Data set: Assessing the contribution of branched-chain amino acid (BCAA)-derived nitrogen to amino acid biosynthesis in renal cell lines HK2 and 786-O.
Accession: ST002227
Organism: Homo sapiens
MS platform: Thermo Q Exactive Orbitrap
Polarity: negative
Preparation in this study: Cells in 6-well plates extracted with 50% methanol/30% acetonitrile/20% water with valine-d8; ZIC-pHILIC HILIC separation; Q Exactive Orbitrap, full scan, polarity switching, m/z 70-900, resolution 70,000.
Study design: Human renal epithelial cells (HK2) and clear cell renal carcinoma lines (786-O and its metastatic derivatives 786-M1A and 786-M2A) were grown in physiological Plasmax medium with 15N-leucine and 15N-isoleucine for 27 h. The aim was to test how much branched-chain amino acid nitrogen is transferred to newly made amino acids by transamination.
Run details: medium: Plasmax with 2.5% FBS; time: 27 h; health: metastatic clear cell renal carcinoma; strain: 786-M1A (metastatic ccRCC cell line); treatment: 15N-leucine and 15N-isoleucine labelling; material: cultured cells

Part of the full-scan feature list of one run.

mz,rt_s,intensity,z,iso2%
94.980,15,4.1e6,-,-
87.045,23,1.3e6,-,-
157.123,23,9.5e5,-,-
87.045,31,1.3e6,-,-
91.022,33,1.8e6,-,-
157.123,37,9.5e5,-,-
93.034,46,2.1e6,-,-
157.123,54,9.6e5,-,-
87.045,63,1.3e6,-,-
94.980,68,4.3e6,-,-
157.123,68,9.6e5,-,-
94.980,75,4.3e6,-,-
473.281,83,1.4e7,1,5
535.282,83,1.1e6,1,7
265.147,84,1.7e6,1,5
311.168,84,1.7e6,1,4
325.183,84,1.1e6,1,-
283.263,85,1.7e6,1,-
748.527,85,1.0e6,1,-
251.095,86,3.7e6,1,5
255.232,86,2.8e6,1,-
655.420,86,1.5e6,1,13
165.040,86,1.4e6,1,-
239.059,86,1.2e6,-,-
388.155,88,5.4e6,1,4
123.902,88,1.6e6,-,-
293.175,89,2.3e6,1,1
393.228,92,1.9e6,1,-
528.272,92,1.3e6,1,-
552.272,92,9.6e5,1,-
395.243,93,1.8e7,1,4
205.159,93,2.3e6,1,-
411.238,93,1.0e6,1,-
157.123,94,1.4e6,-,-
249.031,94,1.4e6,1,-
500.277,94,1.3e6,1,-
458.239,94,1.1e6,1,5
524.277,94,9.8e5,1,-
339.180,97,2.6e6,1,2
237.124,102,4.3e6,1,-
129.055,103,2.1e6,-,-
115.076,103,2.0e6,-,-
231.080,103,1.1e6,-,-
174.059,103,1.1e6,-,-
190.054,104,2.4e6,-,-
579.332,104,1.2e6,1,-
389.153,104,1.1e6,1,-
183.081,106,2.7e8,1,1
182.076,106,1.0e7,-,-
139.092,106,7.4e6,1,-
367.171,106,3.8e6,1,4
357.047,106,2.2e6,1,7
90.971,107,1.0e6,-,-
402.192,108,1.5e6,1,-
218.103,110,2.3e7,1,1
115.076,110,2.0e6,-,-
194.905,111,2.2e6,-,-
116.928,111,1.4e6,-,-
94.980,115,5.8e6,-,-
172.957,115,3.5e6,-,-
90.971,115,9.8e5,-,-
75.008,117,2.2e6,-,-
87.045,117,1.4e6,-,-
115.076,121,2.0e6,-,-
139.092,122,1.3e6,-,-
183.082,124,4.7e7,-,-
75.008,124,1.5e7,-,-
100.985,126,1.2e6,-,-
101.060,141,2.0e6,-,-
75.008,143,1.5e7,1,2
157.123,144,1.1e6,-,-
75.008,148,1.6e7,1,-
93.034,151,2.4e6,-,-
157.123,151,1.1e6,-,-
115.076,153,2.2e6,-,-
91.022,153,2.1e6,1,5
75.008,155,9.8e6,-,-
114.936,155,9.6e5,1,46
237.124,156,5.7e6,1,-
101.060,156,2.4e6,-,-
143.107,156,1.3e6,-,-
183.081,158,5.5e8,1,1
182.076,158,2.1e7,-,-
367.171,158,1.6e7,1,-
353.048,158,5.4e6,1,4
389.153,158,4.0e6,1,-
205.063,158,2.4e6,1,-
91.022,158,2.2e6,-,-
184.078,158,1.9e6,1,-
190.054,158,1.8e6,-,-
87.045,158,1.6e6,-,-
283.007,158,1.4e6,-,-
133.991,158,1.3e6,-,-
176.038,158,1.3e6,-,-
366.165,158,1.2e6,-,-
140.095,158,1.1e6,-,-
121.029,158,1.1e6,-,-
123.902,158,1.0e6,-,-
194.048,158,1.0e6,-,-
217.064,158,9.8e5,-,-
153.071,158,9.6e5,-,-
371.058,158,9.6e5,-,-
160.043,158,9.4e5,-,-
357.047,160,2.3e6,1,7
100.985,161,1.1e6,-,-
101.060,163,2.2e6,-,-
94.980,166,4.8e6,-,-
172.957,169,2.2e6,-,-
157.123,169,1.0e6,-,-
218.103,173,3.0e7,1,1
87.045,173,1.4e6,-,-
94.980,176,5.0e6,-,-
172.957,177,2.6e6,-,-
87.045,178,1.4e6,-,-
89.024,180,2.3e6,-,-
91.022,180,1.9e6,-,-
115.076,180,1.9e6,-,-
87.045,186,1.3e6,-,-
89.024,189,6.0e6,-,-
100.985,190,1.2e6,-,-
172.957,194,3.0e6,-,-
89.024,197,1.1e7,1,18
89.024,200,1.2e7,1,17
157.123,200,1.0e6,-,-
94.980,204,5.0e6,-,-
112.051,207,1.5e6,1,-
172.957,213,1.8e6,-,-
146.965,214,2.1e6,-,-
116.035,218,1.1e6,1,-
164.071,220,6.8e6,1,-
157.123,222,1.1e6,-,-
94.980,227,5.5e6,-,-
87.045,227,1.4e6,-,-
115.076,230,2.0e6,-,-
128.035,234,7.8e6,1,1
94.980,235,5.6e6,-,-
157.123,243,1.0e6,-,-
91.022,244,1.9e6,-,-
87.045,244,1.4e6,-,-
131.084,252,6.6e6,1,-
87.045,253,1.4e6,-,-
146.045,254,4.7e6,1,1
87.045,263,1.4e6,-,-
94.980,264,6.2e6,-,-
172.957,264,4.0e6,-,-
93.034,264,2.2e6,-,-
91.022,264,2.0e6,-,-
100.985,266,1.2e6,-,-
157.123,268,1.0e6,-,-
93.034,270,2.1e6,-,-
131.084,272,4.7e6,-,-
130.087,272,3.8e6,1,-
91.022,273,2.0e6,-,-
87.045,275,1.4e6,-,-
94.980,279,5.9e6,-,-
148.043,286,1.2e6,1,6
157.123,294,9.5e5,-,-
87.045,300,1.4e6,-,-
91.022,303,1.9e6,-,-
203.082,304,1.2e7,1,1
93.034,304,2.1e6,-,-
115.076,305,2.0e6,-,-
157.123,305,1.1e6,-,-
157.123,309,1.0e6,-,-
93.034,311,2.1e6,-,-
91.022,311,2.0e6,-,-
87.045,311,1.4e6,-,-
94.980,312,5.5e6,-,-
94.980,316,6.0e6,-,-
93.034,322,2.1e6,-,-
157.123,322,9.9e5,-,-
91.022,323,2.0e6,-,-
94.980,332,5.7e6,-,-
169.849,332,1.1e6,-,-
91.022,335,1.9e6,-,-
93.034,338,2.2e6,-,-
157.123,338,1.0e6,-,-
80.917,338,9.3e5,-,-
87.045,340,1.3e6,-,-
94.980,343,5.7e6,-,-
135.029,343,1.1e6,-,-
123.902,345,1.7e6,-,-
116.071,346,4.3e6,1,-
91.022,348,2.0e6,-,-
115.076,348,2.0e6,-,-
87.045,348,1.4e6,-,-
94.980,349,5.3e6,-,-
124.121,350,7.9e6,1,1
167.836,355,2.5e6,-,-
96.969,358,4.8e6,-,-
134.894,358,2.7e6,-,-
169.833,360,3.8e6,-,-
167.836,360,2.9e6,-,-
171.831,360,1.9e6,-,-
134.894,362,3.2e6,-,-
87.045,362,1.3e6,-,-
187.037,364,1.6e6,1,35
135.029,364,1.3e6,-,-
96.969,365,7.7e6,-,-
92.928,367,1.2e6,-,-
134.865,370,7.0e6,-,-
136.863,370,2.2e6,-,-
91.022,372,1.6e6,-,-
96.969,375,1.1e7,-,-
114.056,375,1.1e7,1,-
134.894,375,3.8e6,-,-
136.891,375,1.2e6,-,-
115.053,375,1.2e6,-,-
96.969,378,1.3e7,-,-
135.029,378,1.6e6,-,-
91.022,379,1.5e6,-,-
273.100,382,1.1e6,-,-
115.076,383,1.5e6,-,-
134.894,384,3.7e6,-,-
94.925,384,1.8e6,-,-
237.124,385,3.6e6,-,-
92.928,385,2.8e6,-,-
96.969,388,1.6e7,-,-
135.029,388,2.1e6,1,-
208.934,390,2.7e7,-,-
209.933,390,2.8e6,1,36
210.931,392,1.1e7,1,6
94.925,392,5.2e6,-,-
286.911,393,6.5e6,-,-
288.908,393,2.7e6,-,-
172.957,393,2.1e6,-,-
232.924,394,2.5e6,-,-
336.898,394,1.4e6,1,14
287.911,394,9.4e5,1,39
92.928,395,7.5e6,-,-
94.925,395,5.2e6,-,-
93.034,395,1.4e6,-,-
91.022,395,1.3e6,-,-
96.922,395,1.1e6,-,-
314.905,397,1.2e6,-,-
312.908,398,2.9e6,-,-
332.915,403,1.3e6,-,-
198.954,404,1.7e6,-,-
252.941,404,1.1e6,-,-
96.969,405,1.5e7,-,-
101.060,405,1.3e6,-,-
258.920,405,9.4e5,-,-
330.918,407,2.9e6,1,-
146.082,411,1.0e6,-,-
135.029,413,1.1e6,-,-
96.969,419,1.7e7,1,41
94.925,419,4.1e6,-,-
96.969,426,1.7e7,-,-
92.928,428,7.0e6,-,-
196.074,428,6.7e6,1,33
94.925,428,5.1e6,-,-
146.082,428,5.0e6,1,-
96.922,428,9.8e5,-,-
391.025,429,1.6e6,-,-
208.934,430,2.3e7,-,-
210.931,430,9.4e6,-,-
215.032,430,6.3e6,1,32
288.908,430,2.5e6,-,-
209.933,430,2.3e6,1,40
157.036,430,1.2e6,1,-
143.107,430,9.5e5,-,-
287.051,432,8.8e7,1,2
288.048,432,2.1e7,1,2
111.020,432,1.6e7,1,1
112.017,432,4.5e6,1,-
243.061,432,2.5e6,1,-
134.894,434,3.3e6,-,-
180.066,436,2.9e6,-,-
115.076,436,1.9e6,-,-
135.029,436,1.8e6,1,-
132.867,437,7.2e6,-,-
87.045,437,1.4e6,-,-
136.891,437,1.1e6,-,-
222.098,441,1.2e6,1,-
167.836,442,3.9e6,-,-
169.833,443,5.3e6,-,-
87.045,443,1.4e6,-,-
171.831,445,2.6e6,-,-
143.107,446,1.3e6,-,-
87.045,448,1.5e6,-,-
115.076,450,2.1e6,-,-
157.123,450,1.2e6,-,-
167.020,451,1.1e7,1,1
94.980,452,5.2e6,-,-
91.022,454,2.0e6,-,-
87.045,456,1.4e6,-,-
183.082,460,3.7e6,-,-
87.045,460,1.4e6,-,-
134.894,461,1.0e6,-,-
217.048,464,5.1e6,1,34
93.034,464,2.1e6,-,-
172.957,464,1.5e6,-,-
87.045,465,1.4e6,-,-
102.056,465,9.7e5,1,-
181.071,469,3.1e6,1,1
93.034,469,2.2e6,-,-
94.980,473,6.0e6,-,-
91.022,473,2.0e6,-,-
115.076,473,2.0e6,-,-
157.123,473,1.1e6,-,-
172.957,474,2.5e6,-,-
87.045,479,1.4e6,-,-
91.022,480,2.0e6,-,-
245.042,483,3.8e6,1,2
94.980,485,6.3e6,-,-
91.022,485,2.0e6,-,-
94.980,490,6.1e6,-,-
91.022,492,2.0e6,-,-
172.957,493,3.4e6,-,-
157.123,493,1.1e6,-,-
87.045,497,1.4e6,-,-
123.902,498,1.8e6,-,-
157.123,503,1.1e6,-,-
195.050,506,2.2e6,1,-
91.022,510,2.0e6,-,-
157.123,515,1.1e6,-,-
215.032,516,2.2e6,1,32
100.985,525,1.3e6,-,-
298.113,526,4.5e6,1,2
259.090,526,1.0e6,1,-
115.076,528,2.0e6,-,-
87.045,528,1.3e6,-,-
118.051,530,1.4e7,1,1
292.015,530,1.9e6,-,-
87.045,533,1.4e6,-,-
124.007,534,7.8e7,-,-
91.022,534,2.2e6,-,-
157.123,535,1.1e6,-,-
87.045,538,1.5e6,-,-
249.021,540,3.4e6,1,9
124.007,541,1.1e8,1,5
125.010,541,2.5e6,-,-
297.972,543,3.6e6,-,-
101.060,543,2.2e6,-,-
304.070,547,2.4e6,1,5
375.949,547,1.4e6,1,14
94.980,548,7.2e6,-,-
271.003,548,3.9e6,1,8
143.107,551,1.3e6,-,-
115.076,553,2.1e6,-,-
87.045,554,1.4e6,-,-
93.034,556,2.2e6,-,-
154.947,556,1.0e6,-,-
232.924,557,1.1e6,-,-
91.022,558,2.3e6,-,-
194.905,558,1.2e6,-,-
88.040,559,6.2e6,1,-
130.050,559,1.5e6,1,-
152.044,564,1.2e6,-,-
334.125,564,1.0e6,1,-
94.980,566,9.1e6,-,-
115.076,566,2.1e6,-,-
88.040,567,1.2e7,1,1
283.113,568,2.3e6,1,-
87.045,568,1.4e6,-,-
152.044,568,1.2e6,-,-
130.062,569,8.2e6,1,1
307.113,569,1.1e6,1,-
171.006,572,1.6e7,1,-
123.902,572,2.0e6,-,-
143.107,572,1.2e6,-,-
154.062,573,3.5e7,1,-
387.164,573,2.8e6,1,2
288.119,573,1.3e6,1,-
318.095,576,2.7e7,1,2
256.095,576,3.8e6,1,2
197.021,576,3.1e6,1,-
226.048,577,1.1e6,-,-
192.987,577,1.0e6,1,-
115.076,578,2.0e6,-,-
143.107,578,1.2e6,-,-
108.012,583,9.6e5,-,-
94.980,584,8.6e6,-,-
172.957,588,7.0e6,-,-
124.007,591,5.6e6,-,-
166.054,591,1.9e6,-,-
134.865,591,1.9e6,-,-
208.934,591,1.4e6,-,-
96.969,591,1.2e6,-,-
143.107,591,1.2e6,-,-
183.082,591,1.2e6,-,-
215.032,591,1.0e6,1,-
154.947,593,1.4e6,-,-
157.123,593,1.0e6,-,-
94.980,601,8.6e6,-,-
167.043,601,1.3e6,-,-
319.026,602,2.2e6,1,7
146.065,602,2.1e6,1,-
128.035,602,1.0e6,1,-
145.061,603,3.8e7,1,1
313.112,603,2.0e6,1,-
127.051,603,1.7e6,1,-
132.867,604,1.0e6,-,-
167.043,606,1.3e6,1,-
128.035,606,1.0e6,-,-
131.046,607,4.3e6,1,1
94.980,610,7.6e6,-,-
115.076,612,1.9e6,-,-
194.905,615,1.8e6,-,-
87.045,615,1.5e6,-,-
